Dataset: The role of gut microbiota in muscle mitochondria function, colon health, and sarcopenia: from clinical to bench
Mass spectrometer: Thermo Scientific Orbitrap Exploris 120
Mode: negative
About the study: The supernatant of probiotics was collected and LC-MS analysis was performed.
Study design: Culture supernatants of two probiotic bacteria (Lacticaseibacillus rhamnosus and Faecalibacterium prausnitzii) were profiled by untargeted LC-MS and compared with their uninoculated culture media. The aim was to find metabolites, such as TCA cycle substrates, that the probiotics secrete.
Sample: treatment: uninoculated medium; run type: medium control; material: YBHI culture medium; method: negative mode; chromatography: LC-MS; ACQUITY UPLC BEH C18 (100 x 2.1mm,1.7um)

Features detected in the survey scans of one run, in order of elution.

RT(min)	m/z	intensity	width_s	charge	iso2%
3.36	560.2	5.8e5	3	-	-
3.36	80.9	5.2e5	3	-	-
3.36	441.2	5.1e5	3	-	-
3.36	486.2	4.6e5	6	-	-
3.36	312.1	4.3e5	5	-	-
3.36	348.1	4.1e5	4	-	-
3.36	480.2	4.0e5	4	-	-
3.36	384.2	3.8e5	3	-	-
3.36	761.9	3.7e5	3	-	-
3.36	461.2	3.6e5	3	-	-
3.36	353.1	3.2e5	9	-	-
3.36	557.3	3.2e5	3	-	-
3.36	326.1	3.1e5	11	-	-
3.36	177.0	3.1e5	13	-	-
3.36	617.3	3.0e5	3	-	-
3.36	73.0	3.0e5	3	-	-
3.36	1034.6	2.6e5	4	-	-
3.36	381.2	2.6e5	3	-	-
3.36	558.3	2.3e5	5	-	-
3.36	584.3	2.2e5	3	-	-
3.36	502.2	2.2e5	3	-	-
3.36	533.2	2.2e5	4	-	-
3.36	465.2	1.9e5	4	-	-
3.36	383.2	1.9e5	3	-	-
3.36	570.3	1.7e5	4	-	-
3.36	1083.1	1.4e5	3	-	-
3.37	543.3	3.1e6	3	1	-
3.37	201.1	2.4e6	3	-	-
3.37	202.1	2.1e6	3	-	-
3.37	316.1	1.6e6	4	1	-
3.37	545.2	1.5e6	2	1	-
3.37	113.0	1.3e6	3	-	-
3.37	429.2	1.2e6	11	1	-
3.37	707.3	1.0e6	3	-	-
3.37	403.2	1.0e6	3	-	-
3.37	101.0	9.5e5	11	-	-
3.37	255.2	8.0e5	3	-	-
3.37	104.0	7.9e5	3	-	-
3.37	365.1	6.6e5	3	-	-
3.37	641.8	5.8e5	3	-	-
3.37	765.9	3.8e5	3	-	-
3.37	1034.1	2.9e5	3	-	-
3.37	74.0	2.3e5	3	-	-
3.37	342.2	2.2e5	9	-	-
3.37	600.3	2.1e5	2	-	-
3.37	569.3	2.0e5	3	-	-
3.37	590.3	1.8e5	5	-	-
3.37	581.8	1.7e5	5	-	-
3.37	369.1	1.7e5	3	-	-
3.39	495.2	2.4e6	3	1	-
3.39	255.1	2.0e6	3	-	-
3.39	227.1	1.5e6	4	-	-
3.39	246.1	1.3e6	4	-	-
3.39	660.3	1.3e6	5	-	-
3.39	327.1	1.2e6	4	-	-
3.39	235.1	9.3e5	4	-	-
3.39	573.3	9.1e5	13	-	-
3.39	320.2	6.2e5	3	-	-
3.39	645.2	4.8e5	5	-	-
3.39	324.1	4.7e5	4	-	-
3.39	577.2	4.2e5	3	-	-
3.39	391.1	1.9e5	6	-	-
3.39	283.1	1.8e5	3	-	-
3.40	293.1	1.2e6	5	-	-
3.41	841.4	3.1e6	3	1	-
3.41	425.1	3.1e6	3	-	-
3.41	796.3	2.3e6	3	-	-
3.41	679.3	1.0e6	4	-	-
3.41	279.1	7.0e5	3	-	-
3.42	281.1	2.6e6	3	-	-
3.42	1072.1	1.1e6	3	-	-
3.42	392.1	1.0e6	2	-	-
3.42	753.5	9.4e5	3	-	-
3.42	671.1	8.2e5	2	-	-
3.42	153.0	6.1e5	4	-	-
3.43	686.0	2.9e6	4	1	-
3.43	932.0	2.9e6	3	1	-
3.43	990.1	2.6e6	3	1	-
3.43	1096.0	2.0e6	3	-	-
3.43	604.0	1.7e6	3	-	-
3.43	339.1	1.4e6	3	-	-
3.43	946.5	1.3e6	3	-	-
3.43	456.1	1.2e6	4	-	-
3.43	876.5	1.2e6	3	-	-
3.43	823.5	1.2e6	3	-	-
3.43	835.5	1.1e6	3	-	-
3.43	864.5	9.3e5	3	-	-
3.43	374.0	8.8e5	4	-	-
3.43	712.5	8.7e5	4	-	-
3.43	1178.0	7.5e5	3	-	-
3.43	1084.1	7.5e5	3	-	-
3.43	671.5	7.2e5	3	-	-
3.43	1038.0	6.6e5	3	-	-
3.43	765.5	6.2e5	5	-	-
3.43	956.0	6.0e5	3	-	-
3.44	70.3	3.0e6	4	-	-
3.44	1067.0	2.5e6	4	1	-
3.44	1014.0	2.5e6	3	1	-
3.44	704.3	1.9e6	3	-	-
3.44	411.0	1.8e6	7	-	-
3.44	1149.0	1.8e6	3	1	-
3.44	698.0	1.7e6	3	-	-
3.44	809.0	1.6e6	3	-	-
3.44	920.1	1.4e6	3	-	-
3.44	905.5	1.4e6	3	-	-
3.44	934.6	1.4e6	3	-	-
3.44	891.0	1.3e6	4	-	-
3.44	1125.1	1.3e6	4	1	-
3.44	127.0	1.3e6	6	-	-
3.44	1002.1	1.2e6	3	-	-
3.44	373.0	1.2e6	6	-	-
3.44	973.0	1.1e6	3	-	-
3.44	944.0	1.0e6	3	-	-
3.44	932.5	1.0e6	3	-	-
3.44	958.5	8.9e5	3	-	-
3.44	452.0	8.8e5	5	-	-
3.44	947.0	8.5e5	3	-	-
3.44	1002.6	8.3e5	3	-	-
3.44	891.5	7.8e5	4	-	-
3.44	698.5	5.9e5	3	-	-
3.44	1120.0	5.7e5	3	-	-
3.44	845.0	5.7e5	5	-	-
3.44	88.6	5.4e5	4	-	-
3.44	874.0	5.3e5	5	-	-
3.44	833.0	5.2e5	5	-	-
3.44	70.4	4.5e5	3	-	-
3.45	212.1	2.6e6	5	-	-
3.45	79.4	1.8e6	4	-	-
3.45	780.0	1.4e6	5	-	-
3.45	862.0	1.3e6	3	1	-
3.45	739.5	1.1e6	3	-	-
3.45	751.4	1.1e6	5	-	-
3.45	682.4	1.1e6	4	-	-
3.45	376.1	1.1e6	5	-	-
3.45	1009.0	1.1e6	5	-	-
3.45	1091.0	9.8e5	5	-	-
3.45	537.0	9.3e5	4	-	-
3.45	198.1	9.2e5	7	-	-
3.45	780.5	9.0e5	3	-	-
3.45	920.5	8.9e5	3	-	-
3.45	809.5	8.5e5	3	-	-
3.45	1014.5	8.2e5	3	-	-
3.45	973.5	7.8e5	3	-	-
3.45	879.5	7.8e5	4	-	-
3.45	1026.0	7.2e5	3	-	-
3.45	850.5	6.9e5	4	-	-
3.45	961.6	6.6e5	5	-	-
3.45	821.5	6.6e5	7	-	-
3.45	944.5	5.8e5	4	-	-
3.45	294.1	5.6e5	3	-	-
3.45	1173.0	5.2e5	5	-	-
3.45	865.0	4.8e5	6	-	-
3.46	856.1	2.3e6	3	1	-
3.46	591.0	1.5e6	7	-	-
3.46	750.9	1.2e6	6	1	-
3.46	263.0	1.2e6	7	-	-
3.46	768.5	1.1e6	3	-	-
3.46	938.1	1.1e6	4	-	-
3.46	927.0	1.1e6	5	-	-
3.46	616.0	8.2e5	2	-	-
3.46	792.0	6.6e5	6	-	-
3.46	1043.6	6.2e5	4	-	-
3.46	669.0	4.9e5	5	-	-
3.46	874.5	4.5e5	3	-	-
3.46	861.0	4.4e5	6	-	-
3.46	779.0	4.3e5	5	-	-
3.46	673.0	3.3e5	7	-	-
3.47	587.1	1.8e6	2	-	-
3.47	443.2	8.8e5	5	-	-
3.47	403.0	4.8e5	3	-	-
3.49	298.1	2.5e6	2	-	-
3.49	181.0	1.7e6	9	-	-
3.49	386.7	1.6e6	2	-	-
3.49	441.2	1.3e6	3	-	-
3.49	380.1	9.5e5	2	-	-
3.49	542.2	9.5e5	3	-	-
3.49	222.0	8.0e5	3	-	-
3.49	564.2	7.2e5	3	-	-
3.49	386.0	5.9e5	2	-	-
3.49	158.0	5.0e5	4	-	-
3.49	494.0	3.1e5	3	-	-
3.49	763.0	3.0e5	4	-	-
3.50	99.0	2.8e6	10	-	-
3.50	392.1	1.2e6	3	-	-
3.50	504.2	9.0e5	6	-	-
3.50	474.2	6.0e5	2	-	-
3.50	591.2	5.7e5	3	-	-
3.50	349.1	5.7e5	3	-	-
3.50	834.3	3.8e5	4	-	-
3.50	710.3	2.8e5	3	-	-
3.51	399.2	1.9e6	3	1	-
3.51	472.2	1.4e6	3	-	-
3.51	403.2	9.7e5	4	-	-
3.51	459.1	8.9e5	3	-	-
3.51	499.3	8.9e5	3	-	-
3.51	368.2	6.9e5	4	-	-
3.51	352.1	5.1e5	6	-	-
3.51	329.2	4.6e5	3	-	-
3.51	513.8	3.8e5	5	-	-
3.51	1091.6	3.8e5	3	-	-
3.51	756.4	3.4e5	6	-	-
3.51	372.1	3.1e5	6	-	-
3.51	767.3	3.0e5	3	-	-
3.52	286.2	3.1e6	4	-	-
3.52	356.1	2.9e6	3	1	-
3.52	195.1	2.5e6	3	-	-
3.52	363.1	1.9e6	3	-	-
3.52	569.3	1.8e6	3	1	-
3.52	279.6	1.7e6	3	-	-
3.52	228.1	1.6e6	4	-	-
3.52	366.2	1.4e6	4	-	-
3.52	534.3	1.3e6	3	-	-
3.52	582.2	1.1e6	3	-	-
3.52	378.1	8.9e5	3	-	-
3.52	211.1	8.1e5	3	-	-
3.52	210.1	7.5e5	3	-	-
3.52	445.1	7.4e5	3	-	-
3.52	624.3	6.1e5	6	1	-
3.52	636.4	5.9e5	3	-	-
3.52	255.6	5.2e5	3	-	-
3.52	543.3	4.7e5	3	-	-
3.52	555.2	4.6e5	3	-	-
3.52	414.3	4.6e5	3	-	-
3.52	174.1	4.5e5	3	-	-
3.52	706.3	4.4e5	3	-	-
3.52	527.1	4.3e5	3	-	-
3.52	466.2	4.3e5	3	-	-
3.52	519.3	4.0e5	3	-	-
3.52	280.1	3.5e5	3	-	-
3.52	321.1	3.3e5	4	-	-
3.52	730.3	3.3e5	3	-	-
3.52	616.8	2.9e5	5	-	-
3.52	746.3	2.7e5	2	-	-
3.52	783.3	2.1e5	3	-	-
3.52	450.2	1.6e5	5	-	-
3.52	631.3	1.4e5	3	-	-
3.53	523.2	2.9e6	3	1	-
3.53	688.3	2.1e6	4	1	12
3.53	287.1	1.4e6	5	-	-
3.53	452.7	1.3e6	3	-	-
3.53	412.7	1.2e6	3	-	-
3.53	326.1	9.4e5	3	-	-
3.53	332.7	8.4e5	3	-	-
3.53	413.2	6.9e5	5	-	-
3.53	338.1	6.2e5	3	-	-
3.53	445.2	6.1e5	5	-	-
3.53	350.1	5.5e5	3	-	-
3.53	333.1	5.5e5	3	-	-
3.53	661.3	4.4e5	3	-	-
3.53	439.7	4.0e5	3	-	-
3.53	251.1	4.0e5	4	-	-
3.53	424.1	3.8e5	7	-	-
3.53	542.8	3.8e5	3	1	-
3.53	185.1	3.8e5	2	-	-
3.53	566.2	3.8e5	3	-	-
3.53	430.2	3.6e5	3	-	-
3.53	283.3	3.6e5	6	-	-
3.53	770.4	2.1e5	4	-	-
3.53	617.3	1.9e5	6	-	-
3.53	737.4	1.7e5	5	-	-
3.53	325.1	1.7e5	5	-	-
3.53	493.2	1.6e5	7	-	-
3.54	369.2	2.9e6	2	-	-
3.54	272.2	2.8e6	3	-	-
3.54	544.2	2.5e6	3	1	10
3.54	605.3	1.0e6	3	1	-
3.54	1028.5	9.7e5	5	1	-
3.54	471.2	6.5e5	4	-	-
3.54	455.2	4.8e5	4	-	-
3.54	453.2	4.8e5	3	-	-
3.54	354.2	4.2e5	2	-	-
3.54	323.1	3.2e5	3	-	-
3.54	467.2	2.7e5	6	-	-
3.54	652.8	2.4e5	3	-	-
3.54	274.1	2.2e5	13	-	-
3.55	1006.6	3.0e6	3	1	18
3.55	457.2	1.2e6	10	-	-
3.55	359.2	9.9e5	3	-	-
3.55	715.3	6.9e5	4	1	-
3.55	184.1	6.2e5	4	-	-
3.55	314.1	6.1e5	6	-	-
3.55	415.2	5.2e5	6	-	-
3.55	388.2	5.0e5	5	-	-
3.55	180.1	5.0e5	6	-	-
3.55	655.3	4.2e5	3	-	-
3.55	284.1	3.3e5	12	-	-
3.55	516.2	2.0e5	10	-	-
3.55	379.1	1.5e5	9	-	-
3.56	525.2	2.0e6	3	1	7
3.56	428.2	1.1e6	4	-	-
3.56	199.0	1.0e6	3	-	-
3.56	215.1	9.3e5	3	-	-
3.56	255.2	5.8e5	11	1	-
3.56	1042.1	5.2e5	4	1	-
3.56	1041.6	4.7e5	5	1	-
3.56	660.3	4.5e5	5	-	-
3.56	358.2	4.0e5	6	-	-
3.56	434.2	4.0e5	6	-	-
3.56	264.1	3.8e5	5	-	-
3.56	533.2	3.8e5	3	-	-
3.56	327.1	2.8e5	5	-	-
3.56	539.3	2.6e5	9	-	-
3.56	266.1	2.3e5	3	-	-
3.56	630.3	2.2e5	5	-	-
3.57	190.1	2.0e6	5	-	-
3.57	367.1	2.0e6	8	-	-
3.57	351.1	1.8e6	5	-	-
3.57	156.0	1.8e6	3	-	-
3.57	823.9	1.3e6	3	1	-
3.57	824.5	1.2e6	3	1	-
3.57	285.1	1.1e6	3	-	-
3.57	601.3	1.1e6	4	-	-
3.57	230.1	1.0e6	3	-	-
3.57	271.1	9.0e5	3	-	-
3.57	859.5	7.6e5	3	-	-
3.57	315.1	5.4e5	4	-	-
3.57	299.1	4.8e5	3	-	-
3.57	786.4	4.3e5	3	1	-
3.57	654.4	4.1e5	3	-	-
3.57	328.1	4.1e5	3	-	-
3.57	619.3	4.0e5	6	-	-
3.57	860.0	3.9e5	2	-	-
3.57	421.2	3.9e5	3	-	-
3.57	529.2	3.0e5	5	-	-
3.57	619.8	2.7e5	5	-	-
3.57	575.2	2.0e5	5	-	-
3.57	653.3	1.9e5	6	-	-
3.57	819.4	1.8e5	5	-	-
3.58	172.1	3.0e6	4	-	-
3.58	302.1	2.8e6	3	-	-
3.58	586.3	2.8e6	5	-	-
3.58	422.2	2.6e6	3	1	-
3.58	267.1	1.4e6	3	-	-
3.58	511.2	1.1e6	5	-	-
3.58	273.1	1.1e6	7	-	-
3.58	300.1	1.0e6	4	-	-
3.58	549.3	9.4e5	3	1	-
3.58	401.2	8.9e5	5	-	-
3.58	785.9	8.2e5	3	1	-
3.58	840.4	8.2e5	3	-	-
3.58	458.2	7.8e5	3	-	-
3.58	373.2	6.0e5	7	-	-
3.58	577.3	5.1e5	4	-	-
3.58	296.1	4.8e5	3	-	-
3.58	447.2	4.0e5	7	-	-
3.58	334.1	3.9e5	3	-	-
3.58	324.1	3.9e5	4	-	-
3.58	577.8	3.8e5	4	-	-
3.58	1126.6	3.7e5	8	-	-
3.58	214.0	3.7e5	3	-	-
3.58	487.2	3.5e5	3	-	-
3.58	1126.1	3.0e5	6	1	-
3.58	794.4	2.3e5	5	1	-
3.58	339.1	2.0e5	5	-	-
3.58	126.1	2.0e5	7	-	-
3.58	135.0	1.7e5	3	-	-
3.58	86.0	1.4e5	5	-	-
3.60	757.4	9.6e5	3	1	-
3.60	168.0	8.6e5	3	-	-
3.60	257.1	7.0e5	3	-	-
3.60	568.3	5.4e5	2	-	-
3.60	100.0	5.3e5	3	-	-
3.60	495.2	4.8e5	5	-	-
3.60	991.5	3.9e5	3	1	-
3.60	383.2	3.5e5	4	-	-
3.60	683.3	3.4e5	3	1	-
3.60	495.7	2.9e5	3	-	-
3.60	506.2	2.7e5	6	-	-
3.60	670.3	2.0e5	7	-	-
3.60	254.1	1.8e5	3	-	-
3.60	432.2	1.7e5	12	-	-
3.60	564.2	1.4e5	4	-	-
3.61	635.3	1.7e6	4	1	-
3.61	309.1	1.2e6	3	-	-
3.61	414.2	1.0e6	4	-	-
3.61	239.1	3.6e5	5	-	-
3.61	767.4	3.3e5	3	-	-
3.61	890.4	1.8e5	3	-	-
3.62	356.1	3.0e6	3	-	-
3.62	228.1	2.1e6	3	1	-
3.62	360.2	2.0e6	7	1	-
3.62	676.3	1.6e6	5	-	-
3.62	282.1	1.5e6	3	-	-
3.62	218.1	1.3e6	3	-	-
3.62	197.0	1.2e6	6	-	-
3.62	672.3	1.1e6	3	1	-
3.62	183.0	4.9e5	4	-	-
3.62	713.3	4.9e5	3	-	-
3.62	338.1	4.5e5	3	-	-
3.62	676.8	4.3e5	4	-	-
3.62	538.8	3.6e5	9	-	-
3.62	85.0	3.5e5	3	-	-
3.62	801.9	3.4e5	3	1	-
3.62	802.4	3.3e5	2	-	-
3.62	236.1	3.1e5	4	-	-
3.62	890.9	1.6e5	3	-	-
3.62	402.2	1.5e5	5	-	-
3.63	427.2	1.8e6	3	-	-
3.63	247.0	1.6e6	3	-	-
3.63	587.3	1.0e6	8	1	-
